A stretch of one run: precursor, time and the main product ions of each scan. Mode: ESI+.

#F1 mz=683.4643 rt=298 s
683.463 100
623.310 13
59.063 6
623.338 4
511.197 4
567.257 3
624.482 3
500.497 3
510.171 2
623.421 2
622.308 2
410.257 2
510.199 2
413.275 1
293.213 1
648.252 1
336.174 1
409.247 1
364.261 1
623.464 1
566.230 1
499.495 1
454.117 1
242.197 1
337.185 1
293.135 1
623.279 1
610.284 1

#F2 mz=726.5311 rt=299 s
184.073 100
697.525 91
638.451 32
88.113 23
514.462 16
185.076 15
698.531 9
336.128 7
515.470 7
335.133 7
644.323 5
685.235 5
708.574 5
708.537 4
639.449 4
413.255 4
125.001 4

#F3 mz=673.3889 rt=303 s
656.449 100
522.381 45
184.077 36
569.178 29
615.168 26
614.163 26
119.085 23
165.093 20
521.363 12
504.372 11
429.380 11
413.274 10
387.301 10
283.218 6
615.206 4
388.312 3
387.278 3

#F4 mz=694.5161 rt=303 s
694.516 100
579.533 19
664.981 7
474.468 7
492.482 7
654.408 2
665.474 2
448.779 1
280.262 1
624.405 1
418.204 1
236.239 1
449.275 1
692.305 1
475.470 1
184.074 1

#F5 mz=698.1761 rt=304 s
639.456 100
515.463 54
638.450 24
514.459 18
638.156 14
698.178 7

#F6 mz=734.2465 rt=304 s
616.175 100
676.546 59
674.229 22
184.073 12
734.251 10
675.542 7

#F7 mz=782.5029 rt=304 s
782.507 100
697.524 65
638.449 16
514.460 6
684.572 3
682.562 3
184.073 2
720.514 2

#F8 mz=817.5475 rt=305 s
817.545 100
688.393 69
632.330 32
576.270 20
744.457 16
219.175 11
163.111 7
800.511 6
470.225 4
713.486 3
697.532 3
757.530 2

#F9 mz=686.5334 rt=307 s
645.297 100
675.550 49
669.478 45
184.072 37
638.469 32
623.455 24
651.489 23
675.521 22
618.175 21
514.446 21
668.510 20
149.021 20
545.454 18
676.568 18
669.433 17
644.304 14
395.244 12
296.226 12
535.364 10
413.258 9
391.294 9
626.304 9
669.541 8
644.280 8
571.386 7
626.432 6
625.309 6
296.297 5

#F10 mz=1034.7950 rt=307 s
644.298 100
643.295 60
413.265 48
414.269 42
1034.793 16
999.737 10
973.785 9
724.522 8
974.942 8
698.526 7
617.172 6
616.190 5
644.362 5
1005.012 5
822.484 5
1003.860 5
697.536 4
413.288 4
643.572 4
1016.668 4
643.352 3

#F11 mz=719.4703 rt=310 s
184.074 100
219.175 99
702.449 97
719.477 80
496.281 13
617.179 10
616.181 7
646.389 6

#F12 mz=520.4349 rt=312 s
88.112 100
351.289 91
503.302 54
369.299 34
503.367 33
184.063 16
177.116 16
133.088 14
503.350 13
503.387 13
419.371 12
102.126 9
165.084 8

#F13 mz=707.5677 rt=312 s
707.567 100
648.493 23
524.503 12
494.491 2
518.488 1
500.472 1

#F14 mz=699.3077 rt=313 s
639.166 100
595.186 19
184.073 16
522.131 15
516.468 10
640.443 8
595.164 5
697.537 4
638.157 4
595.151 4

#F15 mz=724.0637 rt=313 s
665.470 100
541.479 60
664.466 34
540.475 30

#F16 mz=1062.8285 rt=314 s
701.558 100
723.541 72
1062.819 57
184.072 14
724.548 9
664.462 9
702.561 8
540.468 5
616.176 4

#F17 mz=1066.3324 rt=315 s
1066.332 100
723.540 76
724.545 44
707.570 22
664.460 7
648.498 5
725.551 5
540.483 5
429.372 4
708.594 4
708.564 4
524.504 4
1049.673 2
708.544 2

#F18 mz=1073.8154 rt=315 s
723.542 100
1073.813 65
664.466 14
724.543 13
540.475 4

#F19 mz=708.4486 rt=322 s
88.113 100
621.344 30
184.073 7
593.522 4
704.529 4
506.492 4
488.476 3

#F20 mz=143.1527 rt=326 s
143.155 100
101.110 11
59.063 9
84.084 6
102.092 2
60.051 1

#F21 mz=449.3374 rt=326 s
449.342 100
59.063 50
431.383 14
350.344 3

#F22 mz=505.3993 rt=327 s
59.063 100
505.394 94
470.358 12
115.090 9
487.445 8
392.284 7
445.373 4
371.329 3

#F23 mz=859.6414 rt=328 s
413.266 100
859.634 51
469.365 20

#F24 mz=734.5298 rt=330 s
616.178 100
674.233 22
184.074 10
185.076 5
186.078 4

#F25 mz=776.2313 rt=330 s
776.232 100
371.101 34
355.070 32
445.119 23
429.089 17
741.194 15
503.105 15
281.051 14
341.017 13
717.446 11
593.454 11
617.177 6
297.082 6
223.064 5
266.999 4
519.140 4
616.178 3
415.037 2
389.113 2
730.535 2
184.072 2
207.032 1
571.477 1
716.288 1

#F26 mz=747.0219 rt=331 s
741.546 100
747.025 46
742.562 27
682.474 21
184.072 16
558.469 10
547.473 10
741.595 10
575.493 10
569.461 9
617.190 9
693.435 9
730.563 8
616.184 7
569.440 7
558.492 5

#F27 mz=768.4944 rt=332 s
184.073 100
709.425 70
585.425 14
162.953 8
708.471 4
627.529 4
585.488 4
766.121 4
752.520 4

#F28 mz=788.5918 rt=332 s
730.538 100
184.073 15
599.505 8

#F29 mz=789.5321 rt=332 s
731.539 100
752.518 13
184.073 13
600.512 10
730.535 8
772.545 3

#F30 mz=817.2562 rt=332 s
730.539 100
219.174 40
800.520 29
817.253 24
179.106 22
184.073 12
470.227 12
632.332 10
688.393 9
744.453 5
564.342 4
754.527 4
308.124 4
220.177 3
59.064 3

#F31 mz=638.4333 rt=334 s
638.434 100
621.311 59
88.113 31
509.184 14
565.246 10
453.123 4
335.177 2

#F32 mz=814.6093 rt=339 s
756.556 100
814.600 19
184.073 12
755.465 6
631.468 6

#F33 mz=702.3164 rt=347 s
184.074 100
685.550 11

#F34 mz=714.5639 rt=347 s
703.574 100
184.073 39
666.483 34
573.489 26
542.491 22
704.577 17
667.488 5
543.490 3

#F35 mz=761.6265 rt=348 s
703.575 100
184.073 25
761.622 22

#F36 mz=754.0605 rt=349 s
725.554 100
703.575 72
184.073 63
707.540 26
666.485 20
706.537 18
754.061 18
726.560 15
704.577 14
745.475 13
708.542 13
542.491 12
621.485 11
745.555 7
746.554 5
185.076 4

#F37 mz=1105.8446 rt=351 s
703.566 100
725.550 77
726.554 37
782.558 30
804.537 24
806.561 22
184.071 18
727.567 18
1105.855 18
706.544 17
728.505 17
778.521 16
704.588 15
756.534 15
783.568 14
805.572 13
745.462 11
726.592 11
728.552 11
707.503 11
703.531 10
804.578 9
704.566 8
805.546 8
666.476 8
704.543 8
751.563 6
966.664 6

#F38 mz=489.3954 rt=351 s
489.392 100
429.373 69
177.091 12
165.088 7
149.095 4
401.373 4
345.278 4
331.262 3
233.153 3
383.364 3
359.305 3
317.250 3
317.109 3
347.292 2
177.125 2
137.093 2

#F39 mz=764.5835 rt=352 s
706.538 100
184.073 29
756.555 10
623.503 8

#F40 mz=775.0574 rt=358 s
775.053 100
717.581 14
184.072 11
616.179 8
754.528 8
478.324 6
756.555 4
472.264 3
748.535 3
716.469 3
599.484 3
646.940 3
622.919 2
528.515 2
745.517 2
599.516 2
185.074 2
748.591 2
186.079 1
504.344 1
526.331 1
757.544 1
732.546 1
646.914 1
590.518 1
526.347 1
736.492 1
722.566 1

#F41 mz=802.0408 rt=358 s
219.174 100
220.178 34
802.037 25
785.527 23
184.073 20
784.547 5
619.480 3

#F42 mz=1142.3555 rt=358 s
751.562 100
732.581 66
806.530 41
806.553 41

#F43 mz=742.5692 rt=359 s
742.573 100
184.074 16
601.511 12
600.503 2
352.359 1
185.076 1
732.546 1
733.545 1
707.538 1

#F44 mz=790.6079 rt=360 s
732.555 100
369.352 42
184.074 16
404.391 14
649.523 7

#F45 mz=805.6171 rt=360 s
805.618 100
184.073 26
746.487 5
782.584 3
622.491 3
621.479 2
415.275 2
803.972 1
413.270 1
414.273 1
645.485 1
782.555 1
622.470 1
787.593 1

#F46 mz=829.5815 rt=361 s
770.481 100
646.489 79
645.483 13
624.505 8
769.480 8
771.576 4
184.074 4

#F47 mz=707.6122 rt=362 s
184.074 100
185.077 33
186.078 14

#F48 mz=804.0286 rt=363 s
783.571 100
782.569 77
184.073 63
784.576 49
621.486 25
745.477 25
185.077 9
780.557 4
413.268 3
599.506 3

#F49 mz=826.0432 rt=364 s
826.044 100
184.073 37
478.329 9
550.330 7
807.568 4
806.563 3
697.921 3
551.338 3
808.574 3
627.539 3
479.340 3
785.452 3
623.504 2
697.413 2
767.567 2
698.435 2
661.917 1
739.587 1
624.506 1
768.556 1

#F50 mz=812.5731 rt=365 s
627.535 100
341.306 10

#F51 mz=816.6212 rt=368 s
758.569 100
816.610 33
184.073 15
783.570 3

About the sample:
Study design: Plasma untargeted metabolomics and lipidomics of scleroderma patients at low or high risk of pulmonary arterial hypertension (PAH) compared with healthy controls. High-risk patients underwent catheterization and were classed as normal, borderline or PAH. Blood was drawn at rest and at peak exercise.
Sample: method: reversed-phase LC-MS, positive mode, QTOF; run type: pooled QC
Title: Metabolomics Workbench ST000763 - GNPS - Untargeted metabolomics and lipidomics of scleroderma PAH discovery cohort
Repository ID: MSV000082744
